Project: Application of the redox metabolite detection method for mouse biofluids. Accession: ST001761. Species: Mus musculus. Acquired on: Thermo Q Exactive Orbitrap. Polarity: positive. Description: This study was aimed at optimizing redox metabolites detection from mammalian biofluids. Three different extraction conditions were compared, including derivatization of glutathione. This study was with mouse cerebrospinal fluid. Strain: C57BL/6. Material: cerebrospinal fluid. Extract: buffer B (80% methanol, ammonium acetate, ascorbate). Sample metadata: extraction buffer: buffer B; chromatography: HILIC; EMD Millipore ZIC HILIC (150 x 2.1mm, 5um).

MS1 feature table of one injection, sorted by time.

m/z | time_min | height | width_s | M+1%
412.849 | 14.89 | 1.9e4 | 14 | -
180.102 | 14.89 | 1.8e4 | 9 | -
335.944 | 14.89 | 1.7e4 | 27 | -
283.225 | 14.89 | 1.7e4 | 12 | -
154.123 | 14.89 | 1.7e4 | 27 | -
279.180 | 14.89 | 1.6e4 | 14 | -
223.169 | 14.89 | 1.4e4 | 14 | -
221.153 | 14.89 | 1.3e4 | 11 | -
297.057 | 14.89 | 1.3e4 | 23 | -
576.409 | 14.91 | 4.0e4 | 32 | -
532.384 | 14.91 | 3.8e4 | 77 | -
200.172 | 14.91 | 2.3e4 | 77 | -
664.461 | 14.91 | 2.2e4 | 72 | -
118.050 | 14.91 | 2.2e4 | 59 | -
174.112 | 14.91 | 1.8e4 | 20 | -
278.902 | 14.91 | 1.7e4 | 27 | -
211.096 | 14.91 | 1.6e4 | 11 | -
159.100 | 14.91 | 1.6e4 | 12 | -
368.424 | 14.91 | 1.3e4 | 18 | -
227.128 | 14.91 | 1.3e4 | 27 | -
185.118 | 14.94 | 3.3e4 | 54 | -
125.038 | 14.94 | 2.8e4 | 9 | -
165.091 | 14.94 | 2.0e4 | 30 | -
117.102 | 14.94 | 1.9e4 | 159 | -
167.143 | 14.94 | 1.8e4 | 9 | -
125.060 | 14.94 | 1.7e4 | 15 | -
177.123 | 14.94 | 1.6e4 | 30 | -
539.163 | 14.96 | 2.6e4 | 86 | -
196.967 | 14.96 | 2.0e4 | 38 | -
157.028 | 14.96 | 1.7e4 | 15 | -
175.131 | 14.96 | 1.6e4 | 47 | -
121.076 | 14.96 | 1.5e4 | 44 | -
221.074 | 14.96 | 1.4e4 | 23 | -
241.216 | 14.96 | 1.3e4 | 23 | -
261.946 | 14.99 | 2.1e4 | 59 | -
284.867 | 14.99 | 1.3e4 | 18 | -
160.181 | 14.99 | 1.3e4 | 17 | -
142.134 | 15.01 | 1.5e4 | 14 | -
309.227 | 15.01 | 1.3e4 | 11 | -
150.128 | 15.04 | 3.0e4 | 50 | -
292.908 | 15.04 | 1.9e4 | 93 | -
137.060 | 15.04 | 1.7e4 | 8 | -
136.076 | 15.07 | 2.0e4 | 118 | -
230.175 | 15.07 | 1.7e4 | 80 | -
394.352 | 15.07 | 1.7e4 | 9 | -
164.920 | 15.07 | 1.5e4 | 36 | -
143.118 | 15.07 | 1.5e4 | 11 | -
448.290 | 15.09 | 2.5e4 | 131 | -
168.138 | 15.09 | 2.2e4 | 81 | -
382.876 | 15.09 | 1.8e4 | 15 | -
143.081 | 15.09 | 1.6e4 | 36 | -
180.087 | 15.09 | 1.3e4 | 14 | -
189.122 | 15.09 | 1.2e4 | 9 | -
75.093 | 15.12 | 2.4e4 | 74 | -
184.920 | 15.12 | 1.5e4 | 14 | -
336.310 | 15.12 | 1.4e4 | 14 | -
185.165 | 15.12 | 1.4e4 | 12 | -
294.205 | 15.12 | 1.3e4 | 8 | -
408.272 | 15.14 | 2.6e4 | 20 | -
120.089 | 15.14 | 2.1e4 | 30 | -
166.046 | 15.14 | 2.1e4 | 86 | -
230.139 | 15.14 | 2.1e4 | 47 | -
374.062 | 15.14 | 2.1e4 | 89 | -
305.268 | 15.14 | 2.0e4 | 21 | -
212.164 | 15.14 | 2.0e4 | 12 | -
437.345 | 15.14 | 1.9e4 | 29 | -
200.128 | 15.14 | 1.6e4 | 17 | -
227.200 | 15.17 | 2.1e4 | 101 | -
326.146 | 15.17 | 1.9e4 | 80 | -
350.326 | 15.17 | 1.8e4 | 21 | -
201.148 | 15.17 | 1.3e4 | 15 | -
155.154 | 15.17 | 1.3e4 | 12 | -
96.081 | 15.17 | 1.3e4 | 33 | -
137.071 | 15.19 | 1.3e4 | 38 | -
187.096 | 15.19 | 1.2e4 | 14 | -
83.060 | 15.22 | 2.8e4 | 21 | -
125.038 | 15.22 | 2.3e4 | 27 | -
125.060 | 15.22 | 1.8e4 | 21 | -
133.101 | 15.22 | 1.7e4 | 11 | -
400.350 | 15.22 | 1.6e4 | 9 | -
624.234 | 15.22 | 1.5e4 | 12 | -
223.169 | 15.22 | 1.5e4 | 12 | -
141.066 | 15.24 | 1.7e4 | 24 | -
222.112 | 15.24 | 1.7e4 | 44 | -
127.050 | 15.24 | 1.5e4 | 12 | -
362.210 | 15.24 | 1.3e4 | 18 | -
318.900 | 15.24 | 1.3e4 | 20 | -
493.349 | 15.24 | 1.2e4 | 14 | -
185.092 | 15.27 | 1.9e4 | 101 | -
760.218 | 15.27 | 1.9e4 | 119 | -
129.102 | 15.27 | 1.7e4 | 12 | -
178.903 | 15.27 | 1.7e4 | 39 | -
189.134 | 15.29 | 2.0e4 | 15 | -
686.200 | 15.29 | 1.8e4 | 38 | -
145.122 | 15.29 | 1.7e4 | 23 | -
212.212 | 15.29 | 1.7e4 | 11 | -
154.948 | 15.29 | 1.5e4 | 17 | -
155.070 | 15.29 | 1.5e4 | 21 | -
300.904 | 15.29 | 1.5e4 | 21 | -
302.868 | 15.29 | 1.4e4 | 33 | -
221.074 | 15.32 | 1.9e4 | 23 | -
165.091 | 15.32 | 1.7e4 | 42 | -
414.849 | 15.32 | 1.7e4 | 29 | -
167.143 | 15.32 | 1.4e4 | 35 | -
189.122 | 15.32 | 1.2e4 | 17 | -
251.046 | 15.34 | 2.4e4 | 151 | -
314.146 | 15.34 | 1.7e4 | 32 | -
235.154 | 15.34 | 1.7e4 | 18 | -
152.071 | 15.34 | 1.3e4 | 14 | -
759.219 | 15.37 | 2.3e4 | 94 | -
465.376 | 15.37 | 2.2e4 | 9 | -
153.066 | 15.37 | 1.8e4 | 11 | -
250.050 | 15.37 | 1.8e4 | 14 | -
124.112 | 15.37 | 1.8e4 | 57 | -
476.198 | 15.37 | 1.7e4 | 33 | -
360.362 | 15.37 | 1.7e4 | 21 | -
412.850 | 15.37 | 1.4e4 | 11 | -
221.138 | 15.37 | 1.4e4 | 17 | -
422.337 | 15.37 | 1.3e4 | 14 | -
203.143 | 15.39 | 2.2e4 | 323 | -
288.195 | 15.39 | 2.2e4 | 15 | -
187.133 | 15.39 | 2.1e4 | 278 | -
211.952 | 15.39 | 2.1e4 | 42 | -
167.081 | 15.39 | 1.8e4 | 15 | -
211.096 | 15.39 | 1.5e4 | 17 | -
217.107 | 15.42 | 2.2e4 | 63 | -
173.117 | 15.42 | 2.0e4 | 41 | -
405.299 | 15.42 | 1.8e4 | 32 | -
234.134 | 15.42 | 1.6e4 | 8 | -
129.066 | 15.42 | 1.5e4 | 53 | -
155.990 | 15.44 | 1.7e4 | 9 | -
283.225 | 15.44 | 1.7e4 | 18 | -
157.086 | 15.47 | 2.7e4 | 65 | -
182.009 | 15.47 | 1.9e4 | 39 | -
155.047 | 15.47 | 1.6e4 | 9 | -
312.167 | 15.47 | 1.6e4 | 65 | -
400.253 | 15.47 | 1.1e4 | 15 | -
125.038 | 15.49 | 2.7e4 | 24 | -
453.902 | 15.49 | 1.8e4 | 18 | -
187.096 | 15.49 | 1.7e4 | 9 | -
91.054 | 15.49 | 1.5e4 | 30 | -
526.430 | 15.52 | 2.4e4 | 36 | -
195.138 | 15.52 | 2.0e4 | 102 | -
169.170 | 15.52 | 1.7e4 | 9 | -
108.081 | 15.52 | 1.5e4 | 12 | -
284.221 | 15.52 | 1.4e4 | 12 | -
150.091 | 15.54 | 1.5e4 | 17 | -
187.945 | 15.54 | 1.4e4 | 17 | -
240.096 | 15.54 | 1.3e4 | 11 | -
251.070 | 15.57 | 2.4e4 | 100 | -
686.199 | 15.57 | 2.2e4 | 104 | -
302.868 | 15.57 | 1.5e4 | 20 | -
116.016 | 15.57 | 1.2e4 | 11 | -
212.986 | 15.59 | 1.8e4 | 30 | -
182.024 | 15.59 | 1.7e4 | 23 | -
344.891 | 15.59 | 1.5e4 | 21 | -
234.148 | 15.59 | 1.3e4 | 26 | -
184.920 | 15.59 | 1.3e4 | 27 | -
223.980 | 15.59 | 1.3e4 | 9 | -
99.055 | 15.59 | 1.3e4 | 17 | -
252.159 | 15.62 | 3.0e4 | 47 | -
87.092 | 15.62 | 1.8e4 | 15 | -
408.272 | 15.62 | 1.8e4 | 42 | -
222.112 | 15.62 | 1.7e4 | 33 | -
129.102 | 15.62 | 1.7e4 | 12 | -
370.982 | 15.62 | 1.3e4 | 17 | -
179.128 | 15.62 | 1.2e4 | 26 | -
331.011 | 15.62 | 1.1e4 | 15 | -
550.217 | 15.64 | 1.9e4 | 15 | -
175.131 | 15.64 | 1.8e4 | 12 | -
133.065 | 15.64 | 1.3e4 | 15 | -
87.044 | 15.67 | 1.9e4 | 48 | -
98.984 | 15.69 | 5.0e4 | 24 | -
213.185 | 15.69 | 2.3e4 | 146 | -
120.089 | 15.69 | 1.9e4 | 29 | -
193.159 | 15.69 | 1.7e4 | 14 | -
155.982 | 15.69 | 1.5e4 | 8 | -
218.936 | 15.69 | 1.5e4 | 18 | -
112.076 | 15.69 | 1.3e4 | 11 | -
197.117 | 15.69 | 1.3e4 | 20 | -
294.206 | 15.69 | 1.3e4 | 23 | -
183.174 | 15.69 | 1.1e4 | 12 | -
230.139 | 15.72 | 1.6e4 | 15 | -
415.042 | 15.72 | 1.6e4 | 23 | -
300.904 | 15.72 | 1.3e4 | 11 | -
202.068 | 15.74 | 4.1e4 | 9 | -
155.081 | 15.74 | 2.1e4 | 20 | -
360.362 | 15.74 | 2.1e4 | 12 | -
350.326 | 15.74 | 2.0e4 | 78 | -
488.300 | 15.74 | 1.8e4 | 18 | -
832.238 | 15.74 | 1.8e4 | 45 | -
181.159 | 15.74 | 1.7e4 | 18 | -
133.101 | 15.74 | 1.7e4 | 26 | -
139.087 | 15.74 | 1.7e4 | 15 | -
112.039 | 15.74 | 1.6e4 | 21 | -
337.940 | 15.74 | 1.6e4 | 20 | -
288.195 | 15.74 | 1.6e4 | 36 | -
437.344 | 15.74 | 1.6e4 | 23 | -
448.349 | 15.74 | 1.5e4 | 32 | -
127.050 | 15.74 | 1.5e4 | 27 | -
183.168 | 15.74 | 1.5e4 | 12 | -
143.070 | 15.74 | 1.3e4 | 12 | -
195.974 | 15.77 | 2.9e4 | 42 | -
535.264 | 15.77 | 2.5e4 | 201 | -
244.190 | 15.77 | 2.4e4 | 115 | -
277.179 | 15.77 | 1.9e4 | 8 | -
141.102 | 15.77 | 1.4e4 | 18 | -
221.074 | 15.77 | 1.4e4 | 12 | -
152.071 | 15.79 | 1.8e4 | 20 | -
172.141 | 15.79 | 1.7e4 | 56 | -
195.983 | 15.79 | 1.3e4 | 17 | -
127.075 | 15.82 | 3.4e4 | 211 | -
211.169 | 15.82 | 2.8e4 | 198 | -
400.884 | 15.82 | 2.3e4 | 69 | -
340.882 | 15.82 | 2.0e4 | 38 | -
340.915 | 15.82 | 1.8e4 | 42 | -
154.123 | 15.82 | 1.6e4 | 62 | -
154.050 | 15.82 | 1.5e4 | 27 | -
174.112 | 15.82 | 1.4e4 | 23 | -
125.038 | 15.84 | 2.3e4 | 8 | -
79.021 | 15.84 | 2.3e4 | 75 | -
167.081 | 15.84 | 2.2e4 | 199 | -
151.075 | 15.84 | 2.1e4 | 65 | -
136.112 | 15.84 | 1.7e4 | 33 | -
279.180 | 15.84 | 1.2e4 | 12 | -
545.460 | 15.87 | 2.0e4 | 29 | -
145.122 | 15.87 | 1.6e4 | 30 | -
164.136 | 15.89 | 2.2e4 | 217 | -
142.948 | 15.89 | 2.0e4 | 45 | -
335.944 | 15.89 | 1.5e4 | 20 | -
137.132 | 15.89 | 1.4e4 | 14 | -
191.128 | 15.92 | 2.1e4 | 9 | -
322.909 | 15.92 | 2.0e4 | 26 | -
412.849 | 15.92 | 1.8e4 | 41 | -
234.134 | 15.92 | 1.8e4 | 18 | -
352.971 | 15.92 | 1.7e4 | 20 | -
155.047 | 15.92 | 1.5e4 | 6 | -
152.107 | 15.92 | 1.3e4 | 18 | -
449.366 | 15.95 | 2.8e4 | 36 | -
125.037 | 15.95 | 2.1e4 | 8 | -
166.064 | 15.95 | 2.0e4 | 101 | -
195.138 | 15.95 | 1.7e4 | 17 | -
150.091 | 15.95 | 1.6e4 | 77 | -
374.856 | 15.95 | 1.5e4 | 41 | -
335.906 | 15.95 | 1.2e4 | 12 | -
214.180 | 15.97 | 2.4e4 | 27 | -
512.415 | 15.97 | 1.9e4 | 33 | -
708.487 | 15.97 | 1.9e4 | 12 | -
200.201 | 15.97 | 1.9e4 | 74 | -
285.199 | 15.97 | 1.7e4 | 11 | -
160.181 | 15.97 | 1.5e4 | 15 | -
153.066 | 15.97 | 1.4e4 | 15 | -
360.864 | 15.97 | 1.3e4 | 9 | -
200.164 | 16.00 | 3.4e4 | 137 | -
126.055 | 16.00 | 3.3e4 | 113 | -
374.062 | 16.00 | 2.2e4 | 50 | -
202.917 | 16.00 | 1.4e4 | 33 | -
157.028 | 16.02 | 2.0e4 | 72 | -
468.389 | 16.02 | 1.3e4 | 21 | -
118.065 | 16.02 | 1.2e4 | 12 | -
133.065 | 16.05 | 1.6e4 | 11 | -
143.118 | 16.05 | 1.3e4 | 14 | -
186.185 | 16.07 | 2.7e4 | 121 | -
106.086 | 16.07 | 2.2e4 | 92 | -
435.300 | 16.07 | 2.1e4 | 62 | -
526.431 | 16.07 | 2.0e4 | 24 | -
220.133 | 16.07 | 1.8e4 | 21 | -
415.042 | 16.07 | 1.8e4 | 15 | -
159.100 | 16.07 | 1.7e4 | 27 | -
337.940 | 16.07 | 1.7e4 | 20 | -
166.123 | 16.07 | 1.7e4 | 14 | -
465.376 | 16.07 | 1.6e4 | 21 | -
185.092 | 16.07 | 1.6e4 | 21 | -
273.253 | 16.07 | 1.6e4 | 8 | -
203.223 | 16.10 | 4.8e4 | 211 | -
241.154 | 16.10 | 3.4e4 | 18 | -
172.097 | 16.10 | 3.2e4 | 323 | -
416.373 | 16.10 | 2.7e4 | 63 | -
180.102 | 16.10 | 1.9e4 | 21 | -
221.074 | 16.10 | 1.8e4 | 26 | -
129.102 | 16.10 | 1.6e4 | 29 | -
164.128 | 16.10 | 1.5e4 | 32 | -
293.174 | 16.10 | 1.5e4 | 18 | -
362.210 | 16.10 | 1.2e4 | 26 | -
225.185 | 16.10 | 1.2e4 | 8 | -
211.952 | 16.12 | 1.8e4 | 30 | -
174.112 | 16.12 | 1.7e4 | 20 | -
159.157 | 16.12 | 1.6e4 | 56 | -
140.071 | 16.12 | 1.2e4 | 9 | -
227.127 | 16.12 | 1.1e4 | 12 | -
98.984 | 16.15 | 3.2e4 | 18 | -
154.948 | 16.15 | 1.5e4 | 18 | -
304.936 | 16.17 | 2.1e4 | 27 | -
302.868 | 16.17 | 1.7e4 | 47 | -
223.096 | 16.20 | 2.4e4 | 125 | -
177.112 | 16.20 | 2.2e4 | 146 | -
247.226 | 16.20 | 2.1e4 | 175 | -
116.002 | 16.20 | 1.8e4 | 12 | -
394.352 | 16.20 | 1.6e4 | 9 | -
129.066 | 16.20 | 1.3e4 | 12 | -
191.128 | 16.20 | 1.2e4 | 9 | -
269.004 | 16.20 | 1.0e4 | 12 | -
277.179 | 16.22 | 2.1e4 | 21 | -
166.086 | 16.22 | 1.7e4 | 17 | -
453.902 | 16.22 | 1.7e4 | 14 | -
117.139 | 16.22 | 1.6e4 | 23 | -
202.933 | 16.22 | 1.5e4 | 15 | -
126.128 | 16.22 | 1.5e4 | 15 | -
125.038 | 16.22 | 1.5e4 | 8 | -
164.107 | 16.22 | 1.4e4 | 12 | -
137.132 | 16.22 | 1.2e4 | 8 | -
155.047 | 16.25 | 1.6e4 | 35 | -
279.180 | 16.25 | 1.5e4 | 11 | -
83.085 | 16.25 | 1.2e4 | 11 | -
121.076 | 16.25 | 1.2e4 | 6 | -
74.098 | 16.27 | 4.3e4 | 18 | -
143.081 | 16.27 | 1.9e4 | 50 | -
200.172 | 16.27 | 1.4e4 | 15 | -
266.914 | 16.30 | 1.9e4 | 63 | -
244.190 | 16.30 | 1.9e4 | 21 | -
133.101 | 16.30 | 1.8e4 | 48 | -
460.822 | 16.30 | 1.7e4 | 15 | -
167.143 | 16.30 | 1.5e4 | 9 | -
139.087 | 16.30 | 1.4e4 | 17 | -
405.299 | 16.32 | 2.1e4 | 88 | -
526.431 | 16.32 | 1.8e4 | 9 | -
137.025 | 16.32 | 1.7e4 | 21 | -
488.300 | 16.32 | 1.4e4 | 21 | -
140.107 | 16.35 | 2.0e4 | 130 | -
116.071 | 16.35 | 2.0e4 | 39 | -
74.099 | 16.35 | 1.9e4 | 11 | -
157.097 | 16.35 | 1.7e4 | 12 | -
262.165 | 16.35 | 1.6e4 | 17 | -
208.133 | 16.35 | 1.6e4 | 14 | -
340.915 | 16.35 | 1.6e4 | 8 | -
164.930 | 16.35 | 1.4e4 | 26 | -
254.175 | 16.35 | 1.1e4 | 9 | -
151.075 | 16.37 | 1.9e4 | 48 | -
230.175 | 16.37 | 1.9e4 | 26 | -
261.946 | 16.37 | 1.5e4 | 15 | -
84.044 | 16.37 | 1.4e4 | 21 | -
180.964 | 16.37 | 1.3e4 | 12 | -
185.092 | 16.40 | 1.7e4 | 63 | -
275.164 | 16.40 | 1.7e4 | 14 | -
448.349 | 16.40 | 1.6e4 | 20 | -
212.986 | 16.40 | 1.5e4 | 23 | -
220.198 | 16.40 | 1.4e4 | 17 | -
359.922 | 16.40 | 1.1e4 | 11 | -
98.984 | 16.42 | 3.7e4 | 18 | -
760.218 | 16.42 | 2.0e4 | 48 | -
191.128 | 16.42 | 1.8e4 | 6 | -
195.138 | 16.42 | 1.8e4 | 39 | -
193.159 | 16.42 | 1.6e4 | 45 | -
169.170 | 16.42 | 1.4e4 | 24 | -
144.102 | 16.45 | 1.9e4 | 33 | -
289.273 | 16.45 | 1.9e4 | 14 | -
96.044 | 16.45 | 1.8e4 | 14 | -
182.009 | 16.45 | 1.8e4 | 39 | -
550.216 | 16.45 | 1.7e4 | 39 | -
294.206 | 16.45 | 1.7e4 | 9 | -
235.153 | 16.45 | 1.6e4 | 9 | -
336.310 | 16.45 | 1.3e4 | 12 | -
422.337 | 16.45 | 1.2e4 | 9 | -
239.127 | 16.47 | 1.9e4 | 74 | -
125.038 | 16.47 | 1.9e4 | 6 | -
400.349 | 16.47 | 1.7e4 | 9 | -
91.054 | 16.47 | 1.7e4 | 44 | -
137.071 | 16.47 | 1.7e4 | 20 | -
116.016 | 16.47 | 1.7e4 | 17 | -
335.944 | 16.47 | 1.6e4 | 21 | -
156.077 | 16.47 | 1.5e4 | 14 | -
116.002 | 16.52 | 1.9e4 | 30 | -
164.128 | 16.52 | 1.9e4 | 36 | -
194.154 | 16.52 | 1.8e4 | 68 | -
167.143 | 16.52 | 1.5e4 | 14 | -
376.900 | 16.52 | 1.5e4 | 53 | -
184.133 | 16.52 | 1.4e4 | 17 | -
146.165 | 16.55 | 2.3e4 | 9 | -
449.366 | 16.55 | 1.6e4 | 35 | -
145.122 | 16.55 | 1.5e4 | 18 | -
256.933 | 16.55 | 1.2e4 | 23 | -
372.065 | 16.57 | 2.4e4 | 256 | -
251.070 | 16.57 | 1.9e4 | 45 | -
144.043 | 16.57 | 1.4e4 | 21 | -
360.864 | 16.57 | 1.3e4 | 18 | -
173.117 | 16.60 | 2.6e4 | 112 | -
200.128 | 16.60 | 1.3e4 | 11 | -
156.138 | 16.62 | 3.4e4 | 80 | -
111.055 | 16.62 | 2.7e4 | 69 | -
141.066 | 16.62 | 1.8e4 | 106 | -
178.903 | 16.62 | 1.4e4 | 20 | -
476.198 | 16.62 | 1.3e4 | 11 | -
238.180 | 16.65 | 3.0e4 | 14 | -
664.461 | 16.65 | 2.7e4 | 30 | -
145.170 | 16.65 | 2.5e4 | 106 | -
570.456 | 16.65 | 1.8e4 | 48 | -
322.909 | 16.65 | 1.6e4 | 23 | -
262.165 | 16.65 | 1.3e4 | 14 | -
284.149 | 16.65 | 1.3e4 | 11 | -
74.097 | 16.67 | 5.3e4 | 8 | -
